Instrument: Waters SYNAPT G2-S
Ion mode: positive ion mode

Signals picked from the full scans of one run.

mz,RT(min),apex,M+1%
255.8814,2.99,2.8e2,-
193.9467,2.99,2.8e2,-
348.8860,2.99,2.4e2,-
427.2636,3.07,1.3e3,79
169.9328,3.07,4.0e2,-
114.9645,3.07,3.8e2,-
246.8964,3.07,3.1e2,-
217.8857,3.07,2.4e2,-
219.9299,3.13,5.4e2,-
197.9096,3.13,4.5e2,-
376.2215,3.13,4.4e2,-
174.1278,3.13,3.7e2,-
640.8929,3.13,3.6e2,-
258.8857,3.13,3.6e2,-
114.0916,3.13,1.9e2,-
437.2349,3.21,9.8e2,-
270.9081,3.21,7.8e2,-
247.8948,3.21,5.5e2,-
291.8598,3.21,5.3e2,-
210.1135,3.21,4.9e2,-
188.1033,3.21,4.3e2,-
140.9898,3.21,3.8e2,-
144.9818,3.21,3.4e2,-
347.2035,3.27,1.1e3,-
172.9773,3.27,8.8e2,-
150.9146,3.27,7.4e2,-
251.9012,3.27,4.4e2,-
288.9195,3.27,3.5e2,-
296.9056,3.27,2.2e2,-
216.1227,3.35,1.4e3,-
209.9451,3.35,6.5e2,-
261.1310,3.35,3.4e2,-
130.0086,3.35,2.5e2,-
271.1524,3.40,1.0e3,-
128.9863,3.40,8.0e2,-
213.8886,3.40,5.2e2,-
104.0088,3.40,2.5e2,-
178.1210,3.40,2.3e2,-
105.9633,3.40,2.2e2,-
385.8363,3.40,1.9e2,-
219.9341,3.46,3.3e2,-
252.8974,3.46,3.0e2,-
149.9537,3.46,2.4e2,-
110.9752,3.54,1.1e3,-
381.0800,3.54,7.3e2,-
347.2243,3.54,4.5e2,-
141.0711,3.54,3.8e2,-
367.8256,3.54,2.5e2,-
243.1213,3.60,6.7e2,-
391.2307,3.60,5.5e2,-
158.0985,3.60,5.1e2,-
267.1343,3.60,1.6e2,-
237.9348,3.68,4.7e2,-
282.2209,3.68,4.3e2,-
287.9166,3.68,4.1e2,-
218.8666,3.68,3.3e2,-
391.9973,3.68,2.9e2,-
239.9565,3.68,2.4e2,-
156.9629,3.68,1.9e2,-
114.9713,3.74,1.5e3,-
567.2966,3.74,5.7e2,-
165.9221,3.74,3.5e2,-
234.8655,3.74,2.4e2,-
210.1159,3.82,9.2e2,-
241.8844,3.82,5.7e2,-
119.0891,3.82,3.8e2,-
197.9064,3.82,3.8e2,-
437.2343,3.82,3.6e2,-
391.7477,3.82,3.4e2,-
777.9275,3.82,2.8e2,-
213.9260,3.82,2.7e2,-
168.9253,3.82,2.7e2,-
226.9525,3.82,2.3e2,-
189.9376,3.82,2.1e2,-
124.9765,3.82,1.9e2,-
279.0929,3.87,9.0e2,-
159.9570,3.87,5.2e2,-
250.9536,3.87,4.8e2,-
193.9311,3.87,4.5e2,-
101.9638,3.87,4.1e2,-
149.0234,3.87,3.7e2,-
182.9621,3.87,3.5e2,-
109.9695,3.87,3.3e2,-
149.9275,3.87,2.8e2,-
131.9694,3.87,2.5e2,-
546.2794,3.87,1.7e2,-
445.8035,3.87,1.7e2,-
357.8411,3.93,4.5e2,-
234.9420,3.93,3.2e2,-
305.1571,3.93,2.7e2,-
335.8620,3.93,2.6e2,-
110.9612,3.93,2.5e2,-
119.9572,3.93,2.4e2,-
255.8794,3.93,2.1e2,-
156.8902,4.01,1.0e3,-
196.9130,4.01,1.0e3,-
135.9925,4.01,6.6e2,-
219.9301,4.01,4.8e2,-
435.2553,4.01,4.3e2,-
777.4229,4.01,3.5e2,-
